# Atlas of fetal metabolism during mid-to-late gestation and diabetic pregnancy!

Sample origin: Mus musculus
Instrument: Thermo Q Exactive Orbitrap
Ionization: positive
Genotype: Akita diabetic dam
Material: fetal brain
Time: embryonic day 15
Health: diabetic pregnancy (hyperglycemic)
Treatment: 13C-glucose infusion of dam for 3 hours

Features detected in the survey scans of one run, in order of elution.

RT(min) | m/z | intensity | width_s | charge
12.98 | 179.1062 | 6.4e3 | 13 | -
12.98 | 192.1671 | 6.4e3 | 57 | -
12.98 | 216.1229 | 6.2e3 | 37 | -
13.03 | 175.1809 | 2.4e5 | 26 | 1
13.03 | 175.0549 | 1.0e5 | 30 | -
13.03 | 219.0824 | 1.0e5 | 26 | 1
13.03 | 146.1650 | 8.4e4 | 568 | -
13.03 | 257.1526 | 7.1e4 | 43 | -
13.03 | 175.1498 | 6.8e4 | 20 | -
13.03 | 219.1082 | 4.1e4 | 26 | -
13.03 | 178.1286 | 3.5e4 | 30 | 1
13.03 | 175.1372 | 3.2e4 | 20 | -
13.03 | 295.0770 | 2.0e4 | 26 | -
13.03 | 391.0516 | 1.6e4 | 23 | -
13.03 | 259.0747 | 1.6e4 | 23 | -
13.03 | 157.1082 | 1.5e4 | 26 | -
13.03 | 408.1876 | 9.6e3 | 20 | -
13.03 | 235.0977 | 9.4e3 | 13 | -
13.03 | 264.1586 | 7.6e3 | 311 | -
13.03 | 295.1182 | 5.6e3 | 17 | -
13.03 | 353.2063 | 5.6e3 | 20 | -
13.03 | 218.1102 | 5.1e3 | 37 | -
13.09 | 175.1250 | 1.0e5 | 36 | -
13.09 | 255.0969 | 7.5e4 | 40 | 1
13.09 | 175.1290 | 5.7e4 | 36 | -
13.09 | 175.1065 | 3.5e4 | 43 | -
13.09 | 141.1133 | 2.2e4 | 825 | -
13.09 | 165.0673 | 1.5e4 | 399 | -
13.09 | 124.0412 | 1.1e4 | 192 | -
13.09 | 172.1694 | 8.6e3 | 148 | -
13.09 | 185.1169 | 8.3e3 | 321 | -
13.09 | 184.1331 | 6.7e3 | 321 | -
13.14 | 180.0441 | 3.6e4 | 324 | -
13.14 | 175.0984 | 3.0e4 | 36 | -
13.14 | 203.0062 | 1.6e4 | 176 | -
13.14 | 164.0082 | 9.8e3 | 113 | -
13.14 | 318.9378 | 9.2e3 | 205 | -
13.14 | 180.9038 | 8.1e3 | 82 | -
13.14 | 178.9859 | 8.0e3 | 120 | -
13.14 | 187.1075 | 7.5e3 | 198 | -
13.14 | 186.9115 | 7.2e3 | 86 | -
13.14 | 92.0710 | 6.7e3 | 295 | -
13.14 | 153.0505 | 6.2e3 | 43 | -
13.14 | 128.0819 | 6.1e3 | 30 | -
13.14 | 271.2259 | 6.0e3 | 40 | -
13.14 | 139.1117 | 5.2e3 | 20 | -
13.20 | 175.1513 | 3.9e4 | 27 | -
13.20 | 396.9132 | 1.2e4 | 274 | -
13.20 | 158.9217 | 9.0e3 | 163 | -
13.20 | 336.9141 | 8.2e3 | 13 | -
13.20 | 175.0807 | 7.8e3 | 33 | -
13.20 | 253.1469 | 7.5e3 | 197 | -
13.20 | 176.9613 | 7.3e3 | 208 | -
13.20 | 242.9065 | 6.7e3 | 75 | -
13.20 | 140.0210 | 6.2e3 | 291 | -
13.20 | 315.1487 | 5.0e3 | 26 | -
13.26 | 123.0403 | 6.8e4 | 515 | -
13.26 | 142.9479 | 6.3e4 | 204 | -
13.26 | 166.0642 | 1.9e4 | 310 | -
13.26 | 212.1366 | 1.8e4 | 87 | -
13.26 | 432.8861 | 1.0e4 | 254 | -
13.26 | 332.0529 | 7.6e3 | 87 | -
13.26 | 212.1204 | 7.0e3 | 20 | -
13.26 | 150.0264 | 6.4e3 | 104 | -
13.26 | 406.2217 | 6.3e3 | 20 | -
13.26 | 171.0532 | 5.9e3 | 66 | -
13.31 | 212.0582 | 4.9e4 | 44 | -
13.31 | 218.9839 | 1.3e4 | 218 | -
13.31 | 313.9825 | 1.0e4 | 243 | -
13.31 | 118.0514 | 8.3e3 | 65 | -
13.31 | 239.9318 | 7.8e3 | 226 | -
13.31 | 190.9571 | 7.7e3 | 221 | -
13.31 | 151.0864 | 7.2e3 | 295 | -
13.31 | 232.1175 | 5.8e3 | 142 | -
13.31 | 286.2005 | 5.4e3 | 72 | -
13.37 | 164.0666 | 1.1e5 | 437 | -
13.37 | 175.1458 | 6.8e4 | 20 | -
13.37 | 192.1593 | 2.5e4 | 13 | -
13.37 | 163.0326 | 1.4e4 | 304 | -
13.37 | 223.9539 | 1.0e4 | 191 | -
13.37 | 229.1990 | 7.5e3 | 324 | -
13.37 | 179.0102 | 5.5e3 | 24 | -
13.43 | 451.1184 | 8.7e4 | 20 | 1
13.43 | 473.1006 | 4.3e4 | 20 | 1
13.43 | 189.1235 | 2.2e4 | 27 | -
13.43 | 220.9246 | 2.1e4 | 172 | -
13.43 | 320.2171 | 1.6e4 | 41 | -
13.43 | 189.1219 | 1.3e4 | 24 | -
13.43 | 274.0563 | 1.2e4 | 287 | -
13.43 | 321.9127 | 6.0e3 | 17 | -
13.43 | 157.0857 | 5.3e3 | 291 | -
13.43 | 326.2371 | 5.2e3 | 24 | -
13.48 | 189.2039 | 4.0e4 | 13 | -
13.48 | 137.9837 | 3.5e4 | 314 | -
13.48 | 400.8865 | 1.5e4 | 71 | -
13.48 | 322.9094 | 1.3e4 | 160 | -
13.48 | 391.9596 | 1.3e4 | 138 | -
13.48 | 495.0829 | 9.6e3 | 13 | -
13.48 | 454.8681 | 8.4e3 | 278 | -
13.48 | 140.9589 | 8.3e3 | 295 | -
13.48 | 252.6643 | 8.1e3 | 14 | -
13.48 | 242.9988 | 7.9e3 | 139 | -
13.48 | 200.1279 | 7.1e3 | 325 | -
13.48 | 222.9204 | 6.8e3 | 107 | -
13.48 | 177.0544 | 6.4e3 | 322 | -
13.48 | 150.0759 | 6.0e3 | 288 | -
13.48 | 118.0907 | 5.9e3 | 45 | -
13.54 | 189.0639 | 4.4e4 | 20 | -
13.54 | 189.1621 | 3.7e4 | 38 | -
13.54 | 189.1055 | 3.6e4 | 20 | -
13.54 | 189.1274 | 3.2e4 | 24 | -
13.54 | 233.0982 | 1.1e4 | 24 | -
13.54 | 172.1076 | 1.0e4 | 20 | -
13.54 | 198.9429 | 9.0e3 | 110 | -
13.54 | 233.1237 | 6.5e3 | 20 | -
13.54 | 193.0015 | 6.3e3 | 167 | -
13.54 | 252.1298 | 5.5e3 | 14 | -
13.59 | 190.1315 | 8.0e4 | 27 | -
13.59 | 144.1129 | 4.4e4 | 27 | -
13.59 | 211.1164 | 4.2e4 | 24 | -
13.59 | 400.2223 | 2.0e4 | 24 | -
13.59 | 217.9495 | 1.6e4 | 236 | -
13.59 | 215.0158 | 1.0e4 | 179 | -
13.59 | 173.1166 | 8.2e3 | 349 | -
13.59 | 202.1068 | 7.5e3 | 338 | -
13.59 | 218.9356 | 6.7e3 | 261 | -
13.59 | 221.0737 | 4.8e3 | 147 | -
13.65 | 212.1751 | 5.1e4 | 24 | -
13.65 | 189.2022 | 3.9e4 | 27 | -
13.65 | 189.1414 | 1.8e4 | 27 | -
13.65 | 189.1527 | 1.4e4 | 24 | -
13.65 | 212.0689 | 1.0e4 | 67 | -
13.65 | 103.1233 | 5.9e3 | 28 | -
13.65 | 142.1225 | 5.3e3 | 284 | -
13.65 | 143.0701 | 4.6e3 | 31 | -
13.65 | 100.0396 | 4.6e3 | 45 | -
13.71 | 212.1240 | 1.2e4 | 27 | -
13.71 | 104.0990 | 8.3e3 | 244 | -
13.71 | 174.1487 | 4.5e3 | 91 | -
13.71 | 217.0224 | 4.4e3 | 46 | -
13.71 | 271.2260 | 4.3e3 | 78 | -
13.76 | 291.0679 | 1.3e4 | 277 | -
13.76 | 356.0050 | 4.4e3 | 60 | -
13.82 | 274.9586 | 9.0e4 | 28 | -
13.82 | 212.0140 | 5.8e4 | 21 | -
13.82 | 306.8512 | 1.5e4 | 28 | -
13.82 | 469.0194 | 8.5e3 | 24 | -
13.82 | 360.9053 | 7.9e3 | 18 | -
13.82 | 473.9748 | 7.3e3 | 14 | -
13.82 | 118.0506 | 7.3e3 | 220 | -
13.82 | 490.8913 | 7.0e3 | 17 | -
13.82 | 495.8477 | 6.8e3 | 24 | -
13.82 | 167.1064 | 6.4e3 | 308 | -
13.82 | 239.9636 | 6.3e3 | 250 | -
13.82 | 225.1225 | 5.9e3 | 278 | -
13.82 | 136.0756 | 5.3e3 | 94 | -
13.82 | 104.0745 | 4.7e3 | 129 | -
13.82 | 135.0803 | 4.6e3 | 77 | -
13.88 | 257.9321 | 2.5e5 | 28 | -
13.88 | 262.8875 | 7.4e4 | 28 | -
13.88 | 279.9140 | 4.4e4 | 28 | -
13.88 | 284.8694 | 4.1e4 | 28 | -
13.88 | 325.8956 | 1.1e4 | 24 | -
13.88 | 300.8430 | 9.2e3 | 21 | -
13.88 | 278.8612 | 6.9e3 | 14 | -
13.88 | 321.9127 | 4.9e3 | 46 | -
13.88 | 331.0012 | 4.7e3 | 18 | -
13.94 | 284.2940 | 4.8e3 | 67 | -
14.06 | 212.1776 | 6.0e4 | 102 | -
14.06 | 212.0727 | 1.3e4 | 28 | -
14.06 | 710.2201 | 6.5e3 | 67 | -
14.06 | 290.9047 | 5.4e3 | 113 | -
14.12 | 165.0703 | 4.0e3 | 32 | -
14.18 | 621.4432 | 9.0e3 | 53 | -
14.23 | 337.8981 | 1.4e5 | 25 | -
14.23 | 354.9247 | 9.9e4 | 25 | -
14.23 | 359.8801 | 4.0e4 | 25 | -
14.23 | 342.8536 | 3.8e4 | 28 | -
14.23 | 364.8354 | 3.3e4 | 28 | -
14.23 | 342.2012 | 8.1e3 | 174 | -
14.23 | 270.1804 | 6.9e3 | 257 | -
14.23 | 400.8945 | 6.8e3 | 14 | -
14.23 | 405.8494 | 6.5e3 | 18 | -
14.23 | 249.1956 | 4.7e3 | 154 | -
14.23 | 104.0673 | 4.4e3 | 98 | -
14.30 | 212.1800 | 2.1e4 | 32 | -
14.30 | 212.0750 | 1.5e4 | 35 | -
14.30 | 386.8173 | 1.2e4 | 25 | -
14.30 | 104.0592 | 6.7e3 | 115 | -
14.30 | 245.1489 | 5.0e3 | 25 | -
14.30 | 113.0599 | 4.4e3 | 39 | -
14.30 | 118.0829 | 4.2e3 | 60 | -
14.30 | 257.0990 | 4.0e3 | 25 | -
14.35 | 261.1203 | 3.8e4 | 316 | -
14.35 | 274.1754 | 6.6e3 | 196 | -
14.35 | 226.1794 | 5.5e3 | 154 | -
14.35 | 304.9360 | 4.3e3 | 60 | -
14.47 | 212.1274 | 5.6e4 | 14 | -
14.47 | 118.1003 | 7.5e3 | 216 | -
14.47 | 104.0824 | 7.0e3 | 202 | -
14.47 | 194.0979 | 6.5e3 | 220 | -
14.47 | 272.2578 | 4.1e3 | 46 | -
14.53 | 277.0942 | 1.0e4 | 233 | -
14.53 | 252.0485 | 6.4e3 | 251 | -
14.53 | 300.2010 | 4.2e3 | 25 | -
14.53 | 83.0609 | 4.0e3 | 60 | -
14.59 | 203.0524 | 9.9e3 | 275 | -
14.59 | 174.0759 | 4.0e3 | 57 | -
14.59 | 161.0919 | 4.0e3 | 28 | -
14.65 | 212.1393 | 8.1e3 | 32 | -
14.65 | 242.9065 | 5.4e3 | 56 | -
14.65 | 172.1098 | 4.0e3 | 60 | -
14.65 | 170.1286 | 3.9e3 | 39 | -
14.71 | 144.1382 | 4.4e3 | 25 | -
14.77 | 434.8910 | 2.3e4 | 28 | -
14.77 | 417.8642 | 1.0e4 | 21 | -
14.77 | 497.8868 | 7.1e3 | 14 | -
14.77 | 439.8470 | 6.3e3 | 18 | -
14.77 | 171.0881 | 5.5e3 | 95 | -
14.82 | 156.9903 | 5.6e3 | 25 | -
14.88 | 103.1233 | 5.5e3 | 212 | -
14.88 | 118.0907 | 5.1e3 | 147 | -
14.88 | 84.0449 | 4.5e3 | 21 | -
14.88 | 419.9141 | 4.0e3 | 32 | -
14.95 | 212.1306 | 3.6e4 | 60 | -
14.95 | 332.0530 | 4.4e3 | 39 | -
15.00 | 169.0857 | 5.5e3 | 214 | -
15.06 | 193.0945 | 8.1e4 | 261 | -
15.06 | 209.0686 | 4.6e4 | 254 | -
15.06 | 202.0683 | 1.3e4 | 274 | -
15.06 | 274.9304 | 7.3e3 | 157 | -
15.06 | 709.9337 | 6.0e3 | 49 | -
15.06 | 541.0422 | 5.7e3 | 164 | -
15.06 | 262.1235 | 4.4e3 | 74 | -
15.06 | 222.9205 | 4.3e3 | 21 | -
15.06 | 367.9105 | 4.1e3 | 53 | -
15.06 | 272.2578 | 3.9e3 | 21 | -
15.12 | 212.0104 | 3.9e4 | 25 | -
15.12 | 118.0820 | 5.3e3 | 295 | -
15.18 | 212.1113 | 1.0e4 | 246 | -
15.18 | 379.8988 | 5.8e3 | 199 | -
15.18 | 215.1570 | 4.1e3 | 112 | -
15.24 | 212.0572 | 1.4e4 | 28 | -
15.24 | 275.0903 | 1.3e4 | 270 | -
15.24 | 268.1032 | 4.0e3 | 35 | -
15.24 | 128.0818 | 3.6e3 | 28 | -
15.29 | 153.0907 | 5.6e3 | 223 | -
15.29 | 196.1175 | 5.3e3 | 144 | -
15.29 | 113.0599 | 5.0e3 | 149 | -
15.29 | 447.9245 | 4.5e3 | 69 | -
15.29 | 175.1076 | 3.7e3 | 42 | -
15.35 | 212.0725 | 1.1e4 | 56 | -
15.35 | 118.0525 | 7.5e3 | 253 | -
15.35 | 390.8763 | 5.3e3 | 153 | -
15.41 | 212.0906 | 8.4e4 | 56 | -
15.41 | 169.0468 | 6.1e3 | 241 | -
15.41 | 427.9310 | 4.9e3 | 119 | -
15.41 | 150.0265 | 4.4e3 | 66 | -
15.41 | 377.9251 | 4.0e3 | 59 | -
15.41 | 225.1955 | 3.8e3 | 49 | -
15.47 | 212.1037 | 3.9e4 | 76 | -
15.47 | 290.0338 | 1.0e4 | 288 | -
15.47 | 256.9828 | 9.8e3 | 271 | -
15.47 | 171.9927 | 6.4e3 | 73 | -
15.47 | 112.0507 | 5.1e3 | 150 | -
15.47 | 286.2006 | 4.6e3 | 77 | -
15.47 | 210.1853 | 4.3e3 | 63 | -
15.47 | 138.0661 | 4.2e3 | 63 | -
15.47 | 335.9439 | 4.1e3 | 28 | -
15.47 | 371.9807 | 3.8e3 | 38 | -
15.53 | 212.1145 | 1.4e4 | 34 | -
15.53 | 251.0540 | 6.0e3 | 247 | -
15.53 | 331.0014 | 4.1e3 | 24 | -
15.58 | 113.0711 | 5.2e3 | 121 | -
15.58 | 313.9329 | 4.4e3 | 38 | -
15.58 | 100.0396 | 4.4e3 | 67 | -
15.58 | 112.0759 | 4.4e3 | 247 | -
15.58 | 91.0542 | 4.3e3 | 66 | -
15.58 | 299.9559 | 3.7e3 | 24 | -
15.64 | 212.1744 | 4.7e4 | 21 | -
15.64 | 262.1236 | 4.6e3 | 38 | -
15.70 | 212.0113 | 4.9e4 | 24 | -
15.70 | 212.1274 | 4.4e4 | 52 | -
15.70 | 331.9433 | 5.9e3 | 196 | -
15.70 | 347.9650 | 5.2e3 | 111 | -
15.70 | 143.0483 | 5.0e3 | 178 | -
15.70 | 174.1487 | 4.3e3 | 34 | -
15.75 | 251.9927 | 4.4e3 | 59 | -
15.75 | 135.0803 | 4.4e3 | 129 | -
15.75 | 83.0609 | 3.7e3 | 28 | -
15.81 | 311.9441 | 1.1e4 | 192 | -
15.81 | 355.9445 | 5.7e3 | 154 | -
15.81 | 204.1593 | 4.5e3 | 25 | -
15.81 | 199.0142 | 4.3e3 | 42 | -
15.81 | 279.0926 | 4.0e3 | 35 | -
15.87 | 280.9831 | 9.6e3 | 270 | -
15.87 | 118.0726 | 7.0e3 | 80 | -
15.87 | 104.0593 | 5.8e3 | 70 | -
15.87 | 146.1173 | 5.5e3 | 302 | -
15.87 | 190.1436 | 5.2e3 | 236 | -
15.87 | 384.2199 | 3.8e3 | 28 | -
15.93 | 545.9976 | 9.2e3 | 202 | -
15.93 | 437.9239 | 7.9e3 | 185 | -
15.93 | 347.9805 | 6.8e3 | 175 | -
15.93 | 153.1271 | 4.5e3 | 140 | -
15.93 | 272.2578 | 3.7e3 | 42 | -
15.99 | 212.0141 | 6.2e4 | 35 | -
15.99 | 171.1722 | 5.8e3 | 87 | -
15.99 | 155.9899 | 5.8e3 | 166 | -
15.99 | 153.0505 | 5.0e3 | 165 | -
15.99 | 419.9139 | 5.0e3 | 101 | -
15.99 | 390.0118 | 4.7e3 | 55 | -
15.99 | 116.0020 | 4.3e3 | 38 | -
15.99 | 377.9247 | 4.0e3 | 24 | -
16.04 | 212.1279 | 5.1e4 | 31 | -
16.04 | 275.9774 | 8.4e3 | 251 | -
16.04 | 143.0701 | 4.6e3 | 97 | -
16.04 | 258.2058 | 4.1e3 | 24 | -
16.04 | 240.9179 | 3.7e3 | 35 | -
16.10 | 96.9576 | 1.0e4 | 342 | -
16.10 | 453.9015 | 8.2e3 | 189 | -
16.10 | 154.0860 | 5.4e3 | 206 | -
16.10 | 337.9396 | 4.7e3 | 80 | -
16.10 | 268.1032 | 4.4e3 | 28 | -
16.10 | 376.9367 | 4.3e3 | 129 | -
16.16 | 212.0595 | 5.5e4 | 24 | -
16.16 | 122.0063 | 2.9e4 | 308 | -
16.16 | 72.0814 | 2.6e4 | 329 | -
16.16 | 370.9810 | 2.1e4 | 257 | -
16.16 | 212.1357 | 1.4e4 | 84 | -
16.16 | 257.9668 | 9.3e3 | 202 | -
16.16 | 171.0880 | 6.0e3 | 52 | -
16.16 | 223.9795 | 5.8e3 | 223 | -
16.21 | 212.1741 | 4.0e4 | 38 | -
16.21 | 141.0507 | 2.8e4 | 327 | -
16.21 | 289.9333 | 4.7e3 | 87 | -
16.21 | 511.9008 | 4.3e3 | 66 | -
16.21 | 306.1804 | 3.8e3 | 21 | -
16.28 | 212.1402 | 9.0e3 | 14 | -
16.28 | 179.0102 | 5.3e3 | 157 | -
16.28 | 262.9379 | 4.0e3 | 31 | -
16.33 | 378.8996 | 2.4e4 | 261 | -
16.33 | 269.0039 | 1.4e4 | 198 | -
16.33 | 294.0245 | 9.3e3 | 196 | -
16.33 | 156.9903 | 7.6e3 | 132 | -
16.33 | 197.0086 | 6.7e3 | 263 | -
16.33 | 403.9368 | 6.7e3 | 189 | -
16.39 | 212.0906 | 8.2e4 | 31 | -
16.39 | 221.0166 | 1.3e4 | 297 | -
16.39 | 316.9904 | 5.1e3 | 184 | -
16.39 | 348.9775 | 4.3e3 | 69 | -
16.39 | 174.1487 | 3.8e3 | 32 | -
16.39 | 188.9413 | 3.6e3 | 28 | -
16.45 | 212.0620 | 4.7e4 | 25 | -
16.45 | 274.9934 | 3.4e4 | 220 | -
16.45 | 375.9363 | 2.9e4 | 271 | -
16.45 | 157.0283 | 1.0e4 | 331 | -
16.45 | 471.8824 | 6.0e3 | 111 | -
16.45 | 247.9823 | 5.5e3 | 191 | -
16.50 | 212.1298 | 4.7e4 | 21 | -
16.50 | 212.0106 | 4.6e4 | 32 | -
16.50 | 351.9365 | 4.5e4 | 223 | 1
16.50 | 198.0007 | 3.8e4 | 230 | -
16.50 | 373.9441 | 1.8e4 | 240 | -
16.50 | 452.8797 | 1.7e4 | 268 | -
16.50 | 233.9672 | 1.6e4 | 206 | -
16.50 | 212.0780 | 1.1e4 | 169 | -
16.50 | 150.0264 | 4.3e3 | 45 | -
16.50 | 198.9429 | 4.2e3 | 35 | -
16.57 | 284.1961 | 2.2e4 | 211 | -
16.57 | 277.9568 | 1.3e4 | 206 | -
16.57 | 375.9244 | 3.8e3 | 66 | -
16.57 | 275.9563 | 3.8e3 | 35 | -
16.63 | 250.9936 | 3.5e4 | 209 | -
16.63 | 251.9776 | 2.6e4 | 220 | -
16.63 | 212.1160 | 1.2e4 | 159 | -
16.63 | 298.9588 | 5.3e3 | 45 | -
16.63 | 117.1388 | 3.8e3 | 32 | -
16.63 | 384.2197 | 3.6e3 | 28 | -
16.68 | 346.9810 | 3.8e4 | 206 | -
16.68 | 174.0007 | 1.8e4 | 216 | -
16.68 | 212.1393 | 9.9e3 | 28 | -
16.68 | 212.1170 | 8.6e3 | 28 | -
16.68 | 199.9796 | 7.3e3 | 170 | -
16.68 | 90.1111 | 5.9e3 | 183 | -
16.68 | 153.1271 | 4.9e3 | 66 | -
16.68 | 462.8816 | 4.6e3 | 83 | -
16.68 | 440.8739 | 4.6e3 | 25 | -
16.68 | 199.0141 | 4.5e3 | 28 | -
16.75 | 197.0166 | 7.6e4 | 237 | -
16.75 | 156.0024 | 7.6e3 | 142 | -
16.75 | 286.2006 | 4.4e3 | 76 | -
16.75 | 447.9244 | 4.1e3 | 35 | -
16.80 | 216.0476 | 1.1e4 | 216 | -
16.80 | 352.9706 | 8.4e3 | 206 | -
16.80 | 198.0165 | 5.2e3 | 174 | -
16.80 | 260.9970 | 5.1e3 | 107 | -
16.80 | 118.0906 | 4.7e3 | 24 | -
16.80 | 434.8671 | 4.3e3 | 87 | -
16.80 | 367.9105 | 4.1e3 | 84 | -
